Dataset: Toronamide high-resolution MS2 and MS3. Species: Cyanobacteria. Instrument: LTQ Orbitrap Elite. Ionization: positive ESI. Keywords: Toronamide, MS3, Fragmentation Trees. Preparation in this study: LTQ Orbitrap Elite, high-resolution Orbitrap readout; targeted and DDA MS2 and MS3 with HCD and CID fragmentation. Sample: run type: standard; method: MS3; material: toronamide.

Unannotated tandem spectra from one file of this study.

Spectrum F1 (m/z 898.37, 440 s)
strong (>30%): 414.1568 479.2085
medium (5-30%): 480.2120 898.3696

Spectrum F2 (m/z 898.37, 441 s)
strong (>30%): 414.1566 479.2083
medium (5-30%): 412.1406 480.2122 898.3700

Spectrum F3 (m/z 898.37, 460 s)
strong (>30%): 393.1592 724.2802 863.3428 870.3917
medium (5-30%): 279.0800 394.1611 395.1589 476.2407 653.2067 723.2791 801.3272 802.3287 880.3810 883.8892 884.3893 888.8773
weak (<5%): 379.1602 385.4632 469.8100 478.2388 658.4376 740.7514 765.9685 835.3503 874.8784 875.3761

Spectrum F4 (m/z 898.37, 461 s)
strong (>30%): 724.2795 863.3438 870.3933
medium (5-30%): 279.0797 285.1062 393.1591 394.1620 395.1576 476.2394 477.2420 478.2408 652.2084 653.2065 723.2797 773.3371 880.3806 883.8915

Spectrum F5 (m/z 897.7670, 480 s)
strong (>30%): 870.3715 897.7670
medium (5-30%): 251.9219 255.1476 270.2739 307.3792 351.8413 361.9515 365.6512 393.1385 449.8385 473.9279 568.1157 629.0538 638.5793 645.5095 741.6574 854.3558 881.6469

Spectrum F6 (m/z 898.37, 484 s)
strong (>30%): 172.1121 360.1004 427.1795
medium (5-30%): 231.0586 285.1052 302.1328 359.1177 444.2059 541.2582
weak (<5%): 68.0836 80.9900 128.9377 169.2181 184.1369 185.0305 211.1851 266.8774 286.9872 307.2820 312.1175 314.7466 403.2389 409.3988 414.7943 586.1223 665.1404 673.6024 695.4559 697.4537

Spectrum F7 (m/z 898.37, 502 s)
strong (>30%): 870.3724
medium (5-30%): 541.2992 569.2535 773.3296
weak (<5%): 427.2077

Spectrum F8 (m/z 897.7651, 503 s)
strong (>30%): 172.1121 360.1010 427.1797
medium (5-30%): 231.0586 285.1054 359.1170 444.2064 541.2589
weak (<5%): 170.0967 184.0427

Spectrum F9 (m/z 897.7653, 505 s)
strong (>30%): 172.1120 360.1008 427.1794
medium (5-30%): 184.0425 231.0585 285.1053 359.1170 444.2059 541.2589
weak (<5%): 170.0965

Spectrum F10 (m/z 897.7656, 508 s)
strong (>30%): 172.1121 360.1010 427.1796
medium (5-30%): 231.0587 285.1056 359.1168 444.2053 541.2589
weak (<5%): 170.0961

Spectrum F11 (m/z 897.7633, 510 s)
strong (>30%): 172.1122 360.1011 427.1798
medium (5-30%): 231.0587 285.1057 359.1170 444.2062 541.2589

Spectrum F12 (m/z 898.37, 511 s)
strong (>30%): 172.1120 360.1010 427.1796
medium (5-30%): 184.0426 231.0586 285.1055 359.1171 361.1044 428.1830 444.2061 541.2586 542.2619
weak (<5%): 302.1321

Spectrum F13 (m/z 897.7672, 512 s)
strong (>30%): 862.7535 864.6740 865.6980 866.6606 867.7499 868.6812 870.6322 871.6156 872.5930 874.4995 880.7223 881.6213 882.6863 883.6714 884.6206 885.5972 886.6055
medium (5-30%): 857.5824 858.5265 863.7159 869.6273 873.6639 878.6996 895.6123

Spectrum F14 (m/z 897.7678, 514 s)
strong (>30%): 172.1121 360.1003 427.1798 428.1828
medium (5-30%): 62.0505 62.9855 73.9702 139.1546 144.0719 146.0323 173.1162 180.2006 183.8000 203.9548 231.0597 249.9908 253.8672 285.1063 302.1322 308.0246 310.9371 318.8857 357.1619 359.1180 418.3524 435.6832 541.2605 585.0691 597.0552 662.1424 676.5838 682.7420 689.6340 722.1780 887.2271 897.7740

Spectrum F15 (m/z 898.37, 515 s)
strong (>30%): 172.1122 360.1013 427.1799
medium (5-30%): 231.0588 285.1056 359.1173 444.2064 541.2592
weak (<5%): 184.0425

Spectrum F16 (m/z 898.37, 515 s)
strong (>30%): 172.1121 360.1011 427.1797
medium (5-30%): 231.0585 285.1056 359.1169 444.2058 541.2587

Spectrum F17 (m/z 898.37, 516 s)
strong (>30%): 172.1120 360.1010 427.1796
medium (5-30%): 231.0585 285.1056 359.1172 444.2062 541.2585
weak (<5%): 170.0963

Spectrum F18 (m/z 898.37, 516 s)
strong (>30%): 870.3612
medium (5-30%): 427.1684 541.2538 569.2494 773.2961
weak (<5%): 880.2748

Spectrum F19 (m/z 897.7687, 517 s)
strong (>30%): 172.1120 360.1009 427.1794
medium (5-30%): 231.0585 285.1053 359.1165 444.2067 541.2583
weak (<5%): 170.0965 184.0426 429.1566

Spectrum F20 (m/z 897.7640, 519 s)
strong (>30%): 172.1121 360.1011 427.1797
medium (5-30%): 231.0586 285.1054 359.1172 444.2064 541.2589
weak (<5%): 70.0649 170.0963 643.3043

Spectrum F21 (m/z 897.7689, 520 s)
strong (>30%): 172.1121 360.1012 427.1797
medium (5-30%): 231.0587 285.1053 359.1171 444.2059 541.2593

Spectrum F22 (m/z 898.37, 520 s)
strong (>30%): 870.3777
medium (5-30%): 427.1795 541.2593 569.2543 773.3253 801.3190
weak (<5%): 866.3998

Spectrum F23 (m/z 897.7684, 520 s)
strong (>30%): 172.1120 360.1010 427.1794
medium (5-30%): 231.0583 285.1054 359.1165 444.2076 541.2587
weak (<5%): 170.0965

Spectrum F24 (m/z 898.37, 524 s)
strong (>30%): 870.3790
medium (5-30%): 541.2598 569.2542 773.3267
weak (<5%): 427.1802

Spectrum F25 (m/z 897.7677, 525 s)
strong (>30%): 172.1120 360.1007 427.1794
medium (5-30%): 231.0584 285.1047 359.1174 444.2057 541.2581

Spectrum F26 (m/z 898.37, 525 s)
strong (>30%): 870.3790
medium (5-30%): 541.2593 569.2544 773.3281

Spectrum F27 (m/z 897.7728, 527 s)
strong (>30%): 172.1122 360.1012 427.1799
medium (5-30%): 231.0589 285.1054 359.1175 444.2057 541.2592
weak (<5%): 170.0969

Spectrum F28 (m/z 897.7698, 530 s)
strong (>30%): 172.1121 360.1011 427.1797
medium (5-30%): 170.0970 231.0589 285.1056 359.1171 444.2066 541.2593
weak (<5%): 292.0393 312.1186 361.0789

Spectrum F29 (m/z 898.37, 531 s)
strong (>30%): 870.3789
medium (5-30%): 541.2589 569.2542 773.3275
weak (<5%): 427.1805

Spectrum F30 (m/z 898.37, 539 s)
strong (>30%): 870.3790
medium (5-30%): 541.2603 569.2537 773.3292

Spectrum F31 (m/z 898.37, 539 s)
strong (>30%): 870.3789
medium (5-30%): 427.1795 541.2596 569.2550
weak (<5%): 773.3207 865.9066

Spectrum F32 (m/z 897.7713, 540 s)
strong (>30%): 172.1122 360.1009 427.1797
medium (5-30%): 91.0574 170.0969 184.0438 231.0591 285.1051 359.1169 444.2061 541.2586
weak (<5%): 213.0477 292.0394 474.8401 506.3789 783.3869

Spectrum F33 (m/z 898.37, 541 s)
strong (>30%): 870.3785
medium (5-30%): 541.2587 569.2535 773.3249

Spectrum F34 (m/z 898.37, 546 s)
strong (>30%): 870.3790
medium (5-30%): 427.1797 541.2602 569.2551 773.3260

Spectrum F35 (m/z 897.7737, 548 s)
strong (>30%): 172.1120 360.1012 427.1794
medium (5-30%): 231.0593 285.1051 359.1167 541.2590
weak (<5%): 170.0965

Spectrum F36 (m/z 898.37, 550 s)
strong (>30%): 870.3790
medium (5-30%): 541.2590 569.2548 773.3288
weak (<5%): 427.1776

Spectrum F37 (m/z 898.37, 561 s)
strong (>30%): 870.3787
medium (5-30%): 541.2567 569.2534 773.3236
weak (<5%): 427.1800

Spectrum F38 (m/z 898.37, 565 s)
strong (>30%): 870.3771
medium (5-30%): 427.1763 541.2603 569.2554 773.3243
weak (<5%): 828.8572

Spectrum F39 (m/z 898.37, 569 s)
strong (>30%): 870.3781
medium (5-30%): 541.2581 569.2524 671.3008 773.3238
weak (<5%): 427.1787 799.3012 805.0395 880.3615

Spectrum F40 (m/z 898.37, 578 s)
strong (>30%): 870.3786
medium (5-30%): 279.8889 320.1305 320.6727 340.7142 341.8360 361.8320 439.1081 460.0894 473.3067 541.2567 569.2532 586.9003 627.8411 640.6065 717.8327 805.7440
